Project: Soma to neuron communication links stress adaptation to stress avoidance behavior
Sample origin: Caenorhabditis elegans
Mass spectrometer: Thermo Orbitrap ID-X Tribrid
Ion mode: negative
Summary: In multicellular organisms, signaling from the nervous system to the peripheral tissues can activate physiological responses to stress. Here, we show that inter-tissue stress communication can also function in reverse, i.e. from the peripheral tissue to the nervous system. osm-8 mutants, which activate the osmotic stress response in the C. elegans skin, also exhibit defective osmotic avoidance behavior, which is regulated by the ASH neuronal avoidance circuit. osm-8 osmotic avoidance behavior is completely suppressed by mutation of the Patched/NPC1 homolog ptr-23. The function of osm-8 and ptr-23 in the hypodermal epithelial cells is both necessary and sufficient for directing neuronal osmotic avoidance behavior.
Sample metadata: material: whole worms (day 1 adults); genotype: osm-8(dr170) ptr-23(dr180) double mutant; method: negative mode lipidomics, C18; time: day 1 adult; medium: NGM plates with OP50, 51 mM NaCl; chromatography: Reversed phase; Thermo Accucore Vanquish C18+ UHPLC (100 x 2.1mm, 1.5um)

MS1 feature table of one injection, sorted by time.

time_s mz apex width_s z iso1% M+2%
71 327.218 1.3e5 20 - - -
71 325.202 1.3e5 34 - - -
71 383.244 1.3e5 12 - - -
71 333.192 1.3e5 20 - - -
71 315.108 1.2e5 12 - - -
71 389.218 1.2e5 29 - - -
71 493.265 1.1e5 15 - - -
71 299.223 1.1e5 21 - - -
71 450.262 1.1e5 11 - - -
71 309.207 1.1e5 27 - - -
71 503.249 1.1e5 15 - - -
71 285.098 1.1e5 17 - - -
71 427.306 1.1e5 17 - - -
71 395.243 1.1e5 17 - - -
71 451.218 1.1e5 18 - - -
71 311.186 1.1e5 32 - - -
71 277.181 1.0e5 35 - - -
71 469.228 9.8e4 18 - - -
71 374.190 9.6e4 18 - - -
71 301.217 9.4e4 9 - - -
71 399.166 9.3e4 14 - - -
71 443.265 8.7e4 41 - - -
71 447.187 8.5e4 23 - - -
71 539.271 8.3e4 17 - - -
71 547.312 8.2e4 18 - - -
71 337.238 8.1e4 21 - - -
71 470.187 8.0e4 17 - - -
71 295.191 7.8e4 30 - - -
71 525.255 7.6e4 14 - - -
71 435.260 7.6e4 20 - - -
71 333.228 7.6e4 15 - - -
71 311.169 7.6e4 15 - - -
71 349.186 7.5e4 23 - - -
71 565.286 7.2e4 18 - - -
71 353.197 7.2e4 30 - - -
71 485.348 7.1e4 17 - - -
71 487.291 7.0e4 21 - - -
71 403.270 7.0e4 27 - - -
71 469.317 7.0e4 32 - - -
71 341.123 6.8e4 15 - - -
71 441.285 6.8e4 23 - - -
71 551.307 6.7e4 18 - - -
71 401.291 6.5e4 29 - - -
71 421.226 6.5e4 17 - - -
71 441.213 6.5e4 11 - - -
71 494.223 6.4e4 12 - - -
71 425.290 6.4e4 20 - - -
71 383.171 6.3e4 21 - - -
71 454.192 6.3e4 21 - - -
71 485.311 6.2e4 12 - - -
71 508.030 6.2e4 24 - - -
71 415.161 6.1e4 23 - - -
71 463.255 5.9e4 24 - - -
71 272.122 5.7e4 32 - - -
71 307.155 5.0e4 34 - - -
71 358.195 4.5e4 30 - - -
71 310.202 4.2e4 8 - - -
73 345.155 3.1e5 26 - - -
73 489.213 3.0e5 15 1 35 26
73 407.192 2.7e5 17 1 26 -
73 535.233 2.6e5 11 - - -
73 293.087 2.2e5 6 - - -
73 375.202 2.1e5 18 - - -
73 419.192 1.9e5 15 - - -
73 395.192 1.7e5 11 - - -
73 492.273 1.7e5 9 - - -
73 361.150 1.5e5 17 - - -
73 309.101 1.5e5 9 - - -
73 327.254 1.5e5 24 - - -
73 317.124 1.5e5 35 - - -
73 379.197 1.3e5 15 - - -
73 291.145 1.3e5 17 - - -
73 453.234 1.3e5 14 - - -
73 301.202 1.2e5 15 - - -
73 305.124 1.2e5 20 - - -
73 457.244 1.2e5 15 - - -
73 369.264 1.2e5 26 - - -
73 451.022 1.1e5 14 - - -
73 359.134 1.0e5 18 - - -
73 373.223 1.0e5 15 - - -
73 509.260 9.8e4 17 - - -
73 399.239 9.7e4 30 - - -
73 531.281 9.3e4 20 - - -
73 439.110 9.2e4 11 - - -
73 535.312 9.1e4 17 - - -
73 390.184 9.1e4 15 - - -
73 523.276 8.8e4 18 - - -
73 501.234 8.7e4 18 - - -
73 447.083 8.3e4 11 - - -
73 501.307 8.2e4 18 - - -
73 511.276 8.1e4 18 - - -
73 561.291 7.5e4 27 - - -
73 545.297 7.2e4 24 - - -
73 421.244 7.1e4 24 - - -
73 505.229 6.7e4 18 - - -
73 435.187 6.5e4 17 - - -
73 397.332 6.4e4 11 - - -
73 325.184 6.3e4 12 - - -
73 587.307 6.1e4 17 - - -
73 431.265 6.0e4 27 - - -
73 385.295 5.9e4 9 - - -
73 499.327 5.9e4 8 - - -
73 495.245 5.8e4 14 - - -
73 529.302 5.4e4 20 - - -
73 307.191 4.9e4 26 - - -
73 297.097 4.1e4 40 - - -
73 289.181 3.9e4 20 - - -
74 371.047 3.5e5 11 1 19 -
74 448.174 3.3e5 12 - - -
74 421.155 2.2e5 12 - - -
74 311.223 2.1e5 26 - - -
74 293.180 1.8e5 9 - - -
74 431.184 1.5e5 8 - - -
74 313.202 1.5e5 27 - - -
74 317.976 1.4e5 18 - - -
74 297.207 1.2e5 32 - - -
74 471.260 9.2e4 11 - - -
74 393.962 8.5e4 9 - - -
74 349.150 8.4e4 24 - - -
74 375.239 8.2e4 20 - - -
74 479.250 7.8e4 15 - - -
74 316.148 7.4e4 14 - - -
74 515.286 7.0e4 20 - - -
74 280.236 5.8e4 56 - - -
74 370.085 5.5e4 14 - - -
74 399.979 4.9e4 9 - - -
74 573.328 4.4e4 18 - - -
76 325.148 1.2e5 12 - - -
77 436.247 2.9e5 8 - - -
77 423.152 6.6e4 11 - - -
79 531.235 5.0e4 6 - - -
80 448.095 2.1e5 15 - - -
80 447.063 1.1e5 26 1 34 -
80 421.076 9.6e4 17 - - -
80 499.092 9.3e4 15 - - -
80 313.097 8.6e4 11 - - -
80 531.157 6.2e4 14 - - -
80 355.140 5.9e4 18 - - -
80 450.091 4.1e4 12 - - -
82 413.197 2.6e5 14 1 23 -
82 294.124 1.9e5 11 - - -
82 279.109 1.3e5 8 - - -
82 498.263 7.8e4 6 - - -
82 423.073 5.3e4 14 - - -
82 487.233 4.0e4 11 - - -
83 267.196 1.0e5 32 - - -
83 347.151 6.2e4 6 - - -
85 346.260 6.8e4 14 - - -
88 360.046 1.0e5 12 - - -
88 474.262 9.9e4 8 - - -
88 361.044 7.8e4 11 - - -
89 574.315 1.2e5 11 1 23 -
89 1109.721 3.9e4 6 - - -
91 547.077 9.2e4 17 - - -
91 467.337 4.4e4 58 - - -
92 450.262 1.2e5 9 - - -
94 467.243 1.5e5 15 1 33 -
94 439.164 1.2e5 12 - - -
94 334.919 5.6e4 9 - - -
94 428.208 5.5e4 6 - - -
94 336.917 4.2e4 8 - - -
96 379.143 2.1e5 12 - - -
96 442.139 2.1e5 12 1 16 -
96 415.120 1.3e5 12 - - -
96 493.136 7.3e4 12 - - -
96 362.132 6.4e4 12 - - -
96 291.196 6.0e4 23 - - -
96 394.940 4.9e4 9 - - -
97 313.078 2.9e5 14 - - -
97 315.196 2.8e5 17 1 20 -
97 297.047 1.1e5 14 - - -
97 525.201 8.4e4 12 - - -
97 417.117 6.1e4 11 - - -
97 314.077 6.1e4 14 - - -
97 539.216 5.1e4 11 - - -
97 315.075 4.6e4 8 - - -
97 553.196 4.0e4 12 - - -
99 326.234 4.2e4 12 - - -
100 385.063 6.0e4 12 - - -
100 350.233 4.8e4 11 - - -
102 550.315 4.1e4 9 - - -
103 453.156 9.3e4 11 - - -
103 311.168 7.7e4 11 - - -
103 754.393 6.4e4 26 - - -
105 445.066 1.9e5 18 - - -
105 507.030 1.5e5 18 - - -
105 427.055 1.3e5 18 1 24 -
105 301.217 8.1e4 14 - - -
105 391.285 8.1e4 12 - - -
105 313.181 6.4e4 12 - - -
105 508.062 5.0e4 26 - - -
106 603.303 5.9e4 23 - - -
106 434.211 4.2e4 29 - - -
106 509.027 4.1e4 20 - - -
108 271.228 3.4e5 24 1 21 -
108 314.234 3.3e5 11 1 18 -
108 315.254 9.0e4 24 - - -
108 526.293 7.1e4 8 - - -
108 283.079 6.4e4 14 - - -
108 522.114 4.3e4 15 - - -
108 383.207 3.9e4 81 - - -
109 682.333 1.4e5 14 1 32 -
109 457.280 6.0e4 94 - - -
109 573.328 4.3e4 17 - - -
109 755.396 4.0e4 18 - - -
109 389.145 4.0e4 20 - - -
111 538.315 2.1e5 9 1 30 -
111 580.265 8.4e4 11 - - -
111 593.281 4.0e4 24 - - -
111 586.315 3.9e4 9 - - -
112 302.234 1.9e5 12 - - -
112 475.114 1.0e5 9 - - -
112 698.367 8.1e4 24 1 48 -
112 296.223 5.7e4 11 - - -
112 309.280 5.1e4 104 - - -
112 446.065 4.5e4 18 - - -
112 455.228 4.4e4 61 - - -
112 321.192 3.9e4 58 - - -
112 529.265 3.9e4 67 - - -
114 317.212 2.1e5 35 1 24 -
114 324.116 1.1e5 12 - - -
114 469.175 5.8e4 6 - - -
114 369.122 5.4e4 9 - - -
114 384.137 5.4e4 9 - - -
114 293.175 4.2e4 18 - - -
114 397.223 4.0e4 91 - - -
115 421.226 1.6e5 8 - - -
115 507.281 4.6e4 94 - - -
115 980.512 4.4e4 44 - - -
115 311.113 4.1e4 53 - - -
118 474.262 2.4e5 11 1 25 -
118 436.247 1.0e5 6 - - -
118 276.160 6.8e4 11 - - -
118 302.985 5.0e4 27 - - -
118 353.160 4.4e4 58 - - -
118 365.109 4.3e4 17 - - -
120 303.153 1.1e5 11 - - -
120 564.330 8.0e4 11 - - -
120 462.262 5.6e4 12 - - -
120 340.249 4.4e4 8 - - -
121 293.212 2.4e5 18 1 26 -
121 526.315 1.6e5 9 1 33 -
121 526.258 8.0e4 9 - - -
121 405.249 5.4e4 40 - - -
121 485.275 3.9e4 37 - - -
123 531.244 4.7e4 128 - - -
123 537.255 4.0e4 59 - - -
124 376.249 1.0e5 11 - - -
124 385.202 5.5e4 6 - - -
126 325.184 8.4e4 14 - - -
127 424.247 1.7e5 8 - - -
127 346.144 9.7e4 15 - - -
127 321.243 7.9e4 18 - - -
129 450.262 2.1e5 8 - - -
129 351.166 1.7e5 15 - - -
129 268.228 1.2e5 11 - - -
129 644.402 6.6e4 9 - - -
129 756.408 4.5e4 27 - - -
129 459.187 4.2e4 47 - - -
129 314.233 4.1e4 6 - - -
131 317.154 8.0e4 11 - - -
132 552.330 3.3e5 11 1 31 -
132 473.283 2.3e5 43 1 31 -
132 352.249 1.5e5 12 - - -
132 501.281 1.1e5 9 - - -
132 469.229 4.1e4 43 - - -
132 415.306 4.1e4 24 - - -
132 445.280 4.0e4 23 - - -
132 459.296 3.9e4 75 - - -
134 372.275 1.9e5 12 1 20 -
134 374.044 1.5e5 9 - - -
134 312.254 1.3e5 12 - - -
134 375.042 1.1e5 12 - - -
134 310.239 8.0e4 8 - - -
134 575.307 6.0e4 49 - - -
134 684.349 4.8e4 20 - - -
134 445.066 4.7e4 14 - - -
134 275.165 4.0e4 14 - - -
135 309.243 6.8e4 38 - - -
137 516.157 6.8e4 11 - - -
137 750.398 4.9e4 17 - - -
137 489.139 4.7e4 9 - - -
138 378.265 2.2e5 12 1 27 -
138 700.382 4.6e4 23 - - -
138 327.108 4.0e4 43 - - -
140 438.262 2.9e5 6 - - -
140 292.090 7.3e4 12 - - -
140 379.143 6.8e4 11 - - -
140 525.201 4.7e4 11 - - -
141 361.132 3.5e5 15 1 13 17
141 319.228 1.2e5 21 - - -
141 257.212 9.5e4 26 - - -
141 764.414 7.1e4 21 - - -
141 442.138 6.3e4 6 - - -
141 433.317 5.6e4 18 - - -
141 485.275 4.3e4 24 - - -
141 559.312 4.1e4 81 - - -
143 285.243 8.1e4 31 - - -
143 250.145 7.9e4 14 - - -
143 383.138 6.2e4 14 - - -
143 622.333 4.9e4 8 - - -
144 489.268 1.6e5 11 1 27 -
144 311.113 4.2e4 27 - - -
146 575.108 7.1e4 17 - - -
146 365.181 5.3e4 20 - - -
147 558.281 1.2e5 8 - - -
147 433.066 1.0e5 8 - - -
147 405.186 5.0e4 9 - - -
147 330.265 4.9e4 12 - - -
147 434.211 4.8e4 30 - - -
147 732.409 4.6e4 24 - - -
147 740.414 4.5e4 29 - - -
147 605.318 4.2e4 117 - - -
147 323.150 4.2e4 24 - - -
147 359.243 4.1e4 29 - - -
149 561.255 5.4e4 78 - - -
149 503.213 4.2e4 104 - - -
150 565.067 1.6e5 8 - - -
150 660.349 1.1e5 8 - - -
150 563.307 4.2e4 64 - - -
152 438.262 3.4e5 6 - - -
152 532.304 1.8e5 8 - - -
152 377.164 8.0e4 15 - - -
152 504.309 4.1e4 6 - - -
152 473.202 3.9e4 32 - - -
153 367.089 2.9e5 21 - - -
153 339.200 7.3e4 11 - - -
153 369.085 5.2e4 18 - - -
153 619.333 4.1e4 20 - - -
155 295.228 2.4e5 34 1 23 -
155 281.212 6.2e4 99 - - -
155 690.398 4.4e4 9 - - -
156 430.353 1.0e5 12 - - -
156 274.189 4.5e4 12 - - -
156 341.124 4.4e4 120 - - -
158 519.085 5.6e4 23 - - -
158 429.285 5.0e4 91 - - -
158 344.179 4.0e4 14 - - -
160 676.382 7.0e4 20 - - -
160 296.267 4.4e4 23 - - -
161 273.186 2.0e5 15 - - -
161 300.262 1.1e5 23 - - -
163 504.273 2.1e5 8 - - -
163 758.424 4.4e4 34 - - -
163 404.200 4.2e4 23 - - -
163 513.270 4.0e4 37 - - -
163 441.249 3.9e4 78 - - -
164 282.244 2.8e5 12 1 26 -
164 328.249 2.1e5 12 - - -
164 318.220 1.7e5 11 - - -
164 720.409 7.4e4 15 - - -
164 323.259 6.8e4 37 - - -
164 948.523 3.9e4 15 - - -
166 393.176 3.9e4 26 - - -
167 501.074 1.8e5 21 1 40 -
167 546.281 1.1e5 8 - - -
167 473.275 7.7e4 18 - - -
167 439.110 5.5e4 11 - - -
169 312.254 1.3e5 11 - - -
169 324.254 8.8e4 6 - - -
169 274.101 4.3e4 126 - - -
169 517.229 4.2e4 53 - - -
169 652.383 4.2e4 9 - - -
169 633.349 4.1e4 11 - - -
170 372.275 1.2e5 9 - - -
170 799.008 1.1e5 6 - - -
170 361.133 7.2e4 12 - - -
170 492.309 6.4e4 15 - - -
170 730.352 5.6e4 8 - - -
170 351.148 5.6e4 12 - - -
170 418.216 4.7e4 97 - - -
170 589.286 4.6e4 15 - - -
170 469.317 4.6e4 32 - - -
170 513.343 4.4e4 36 - - -
170 409.296 3.9e4 50 - - -
172 536.299 2.8e5 8 - - -
172 648.349 1.5e5 11 1 40 -
172 441.293 8.4e4 26 - - -
172 364.187 7.2e4 12 - - -
172 416.022 4.6e4 36 - - -
172 270.252 4.2e4 41 - - -
172 433.171 4.1e4 18 - - -
172 539.271 4.0e4 37 - - -
172 499.255 4.0e4 44 - - -
172 448.226 4.0e4 9 - - -
173 397.136 2.3e5 9 - - -
173 487.255 2.2e5 12 1 26 -
173 301.154 8.0e4 11 - - -
173 515.126 7.8e4 18 - - -
173 567.155 7.5e4 14 - - -
173 501.343 7.1e4 9 - - -
173 599.220 6.9e4 14 - - -
173 388.205 5.4e4 62 - - -
173 290.133 5.3e4 131 - - -
173 429.322 4.6e4 11 - - -
175 593.099 1.0e5 5 - - -
175 516.158 6.5e4 20 - - -
175 379.125 4.9e4 11 - - -
175 557.369 4.5e4 14 - - -
176 362.186 2.9e5 11 - - -
